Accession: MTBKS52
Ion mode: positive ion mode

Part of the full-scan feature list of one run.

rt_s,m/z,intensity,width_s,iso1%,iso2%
514,157.075,1.5e1,6,-,-
515,100.010,1.0e1,6,-,-
515,186.957,6.4e1,14,-,-
517,115.964,2.9e1,20,-,-
518,265.096,3.9e1,4,-,-
518,303.883,1.4e1,5,-,-
519,100.506,3.0e1,28,-,-
519,143.958,1.9e1,6,-,-
520,169.974,2.2e1,6,-,-
520,111.514,1.5e1,4,-,-
522,110.017,3.1e1,17,-,-
522,115.961,2.8e1,9,-,-
522,111.517,1.3e1,6,-,-
522,165.983,1.2e1,2,-,-
522,141.959,5.5e1,16,-,-
522,117.956,1.3e1,4,-,-
523,130.966,6.2e1,12,-,-
523,142.968,1.3e1,3,-,-
524,258.882,1.6e1,5,-,-
525,186.957,6.0e1,9,-,-
525,141.956,5.5e1,7,-,-
525,172.978,9.9e0,7,-,-
525,100.007,9.3e0,4,-,-
526,265.102,2.8e1,5,-,-
527,143.961,2.2e1,14,-,-
528,186.953,6.7e1,6,-,-
529,139.988,2.6e1,8,-,-
529,137.987,1.3e1,4,-,-
530,111.982,3.1e1,13,-,-
530,117.957,1.4e1,5,-,-
531,130.965,6.7e1,50,-,-
531,115.966,2.1e1,8,-,-
532,158.001,1.1e1,6,-,-
532,241.881,2.3e1,5,-,-
532,114.971,1.1e1,6,-,-
533,100.508,2.7e1,16,-,-
535,111.516,1.5e1,6,-,-
535,110.016,2.7e1,7,-,-
535,140.952,1.0e1,9,-,-
537,139.988,2.4e1,7,-,-
537,100.504,2.4e1,3,-,-
538,186.958,6.2e1,11,-,-
539,241.884,2.0e1,5,-,-
539,404.212,4.2e1,3,-,-
539,486.086,1.9e1,5,-,-
539,182.984,1.2e1,6,-,-
540,121.064,4.1e1,5,10,-
540,466.217,3.7e1,5,-,-
540,467.210,1.2e1,4,-,-
540,419.221,5.2e1,4,-,-
540,171.991,1.4e1,5,-,-
541,112.961,2.1e1,5,-,-
541,145.926,1.4e1,4,-,-
541,474.241,1.2e1,3,-,-
542,147.071,1.0e1,4,-,-
542,138.976,9.1e0,5,-,-
543,243.896,1.1e1,4,-,-
544,433.241,2.9e1,5,-,-
544,140.992,1.2e1,3,-,-
544,114.971,1.0e1,5,-,-
545,115.964,2.7e1,17,-,-
545,169.976,2.1e1,11,-,-
545,474.252,9.6e0,4,-,-
545,111.980,2.7e1,13,-,-
546,111.516,2.0e1,8,-,-
546,184.982,1.9e1,11,-,-
547,466.217,3.2e1,4,-,-
547,369.165,1.2e1,4,-,-
548,139.990,2.4e1,8,-,-
548,258.885,2.0e1,5,-,-
549,143.958,1.8e1,3,-,-
549,158.000,1.5e1,6,-,-
550,112.016,4.2e1,6,-,-
550,466.225,3.4e1,2,-,-
551,186.955,6.4e1,22,-,-
552,113.015,1.5e1,4,-,-
552,482.108,1.0e1,3,-,-
552,419.222,5.8e1,10,-,-
552,142.988,1.2e1,5,-,-
553,100.508,3.2e1,20,-,-
553,145.930,1.9e1,2,-,-
553,141.960,5.8e1,7,-,-
553,111.984,2.4e1,6,-,-
554,404.201,4.8e1,10,-,-
554,267.120,3.5e1,8,18,-
554,795.334,2.7e1,7,-,-
554,101.070,1.4e1,4,-,-
555,121.064,4.9e1,7,-,-
555,486.100,3.3e1,4,-,-
555,112.962,2.0e1,3,-,-
555,105.069,6.5e1,19,-,-
555,466.215,4.9e1,5,-,-
555,791.383,1.1e1,3,-,-
556,126.963,1.0e1,3,-,-
556,241.883,2.5e1,5,-,-
556,111.519,1.9e1,6,-,-
556,171.992,1.7e1,4,-,-
556,172.971,1.0e1,5,-,-
557,111.982,3.0e1,5,-,-
557,165.983,9.7e0,3,-,-
558,111.978,2.3e1,6,-,-
559,139.984,2.9e1,5,-,-
559,140.996,1.6e1,4,-,-
560,115.965,2.7e1,5,-,-
561,157.995,1.5e1,3,-,-
562,241.883,2.6e1,4,-,-
562,115.962,2.5e1,9,-,-
562,143.960,2.1e1,7,-,-
562,184.979,2.0e1,11,-,-
564,141.961,5.0e1,6,-,-
564,110.019,3.1e1,4,-,-
564,157.081,1.0e1,8,-,-
565,171.988,1.3e1,10,-,-
565,169.977,1.9e1,6,-,-
566,115.962,2.5e1,9,-,-
566,113.013,1.4e1,6,-,-
566,186.957,6.6e1,27,-,-
566,115.966,2.9e1,33,-,-
567,141.957,5.6e1,7,-,-
567,100.008,1.3e1,3,-,-
568,112.515,1.4e1,5,-,-
568,110.016,3.2e1,35,-,-
569,159.968,1.9e1,4,-,-
569,241.883,2.8e1,4,-,-
570,139.989,2.8e1,5,-,-
570,158.001,1.8e1,5,-,-
571,141.960,5.7e1,10,-,-
571,114.968,1.5e1,5,-,-
571,130.011,9.1e0,4,-,-
572,140.955,1.0e1,4,-,-
573,258.885,1.9e1,6,-,-
573,157.081,1.5e1,7,-,-
573,111.981,2.6e1,12,-,-
574,142.977,1.3e1,4,-,-
575,101.070,1.1e1,5,-,-
575,241.883,3.0e1,8,-,-
575,258.890,2.4e1,3,-,-
576,143.958,2.4e1,3,-,-
576,114.972,1.5e1,6,-,-
576,100.008,9.3e0,9,-,-
576,165.989,9.1e0,9,-,-
577,100.506,3.0e1,23,-,-
577,111.515,1.5e1,5,-,-
578,111.518,2.0e1,21,-,-
578,275.880,9.1e0,4,-,-
580,159.961,1.7e1,3,-,-
581,169.976,2.1e1,7,-,-
581,140.992,1.3e1,3,-,-
583,144.980,1.1e1,3,-,-
584,141.959,6.0e1,3,-,-
584,112.955,1.6e1,5,-,-
585,111.522,1.8e1,3,-,-
585,117.933,1.0e1,5,-,-
586,182.972,2.5e1,6,-,-
587,100.510,2.9e1,2,-,-
587,169.980,1.6e1,4,-,-
588,183.080,1.3e1,5,-,-
588,112.961,1.9e1,5,-,-
588,112.515,1.3e1,12,-,-
589,145.928,1.5e1,3,-,-
589,112.520,1.0e1,4,-,-
590,143.959,2.3e1,19,-,-
590,110.515,1.1e1,4,-,-
591,128.950,6.2e1,16,-,-
591,114.968,1.0e1,5,-,-
592,130.965,5.5e1,31,9,-
592,111.981,2.6e1,15,-,-
592,169.973,1.8e1,12,-,-
592,101.069,1.2e1,3,-,-
592,141.963,5.7e1,5,-,-
592,138.972,1.0e1,3,-,-
593,113.015,1.2e1,4,-,-
594,157.997,1.7e1,6,-,-
595,183.078,1.6e1,4,-,-
595,236.934,1.0e1,5,-,-
595,110.017,3.4e1,27,-,-
596,154.986,2.0e1,4,-,-
597,112.956,1.4e1,5,-,-
597,157.087,1.0e1,6,-,-
598,141.958,5.4e1,18,-,-
598,101.073,9.9e0,6,-,-
598,145.929,1.4e1,4,-,-
598,258.890,1.3e1,5,-,-
599,139.989,3.3e1,4,-,-
600,415.207,2.5e1,8,-,-
600,128.952,5.7e1,4,-,-
600,111.983,2.0e1,4,-,-
601,143.955,2.8e1,6,-,-
601,241.888,2.9e1,6,-,-
602,114.966,1.2e1,5,-,-
602,100.011,1.1e1,2,-,-
603,139.986,3.4e1,6,-,-
603,115.966,2.3e1,11,-,-
603,145.929,2.0e1,3,-,-
604,303.881,1.0e1,4,-,-
605,130.963,3.8e1,4,-,-
605,111.980,2.5e1,4,-,-
605,159.968,1.0e1,5,-,-
606,241.883,3.0e1,4,-,-
606,111.519,1.9e1,5,-,-
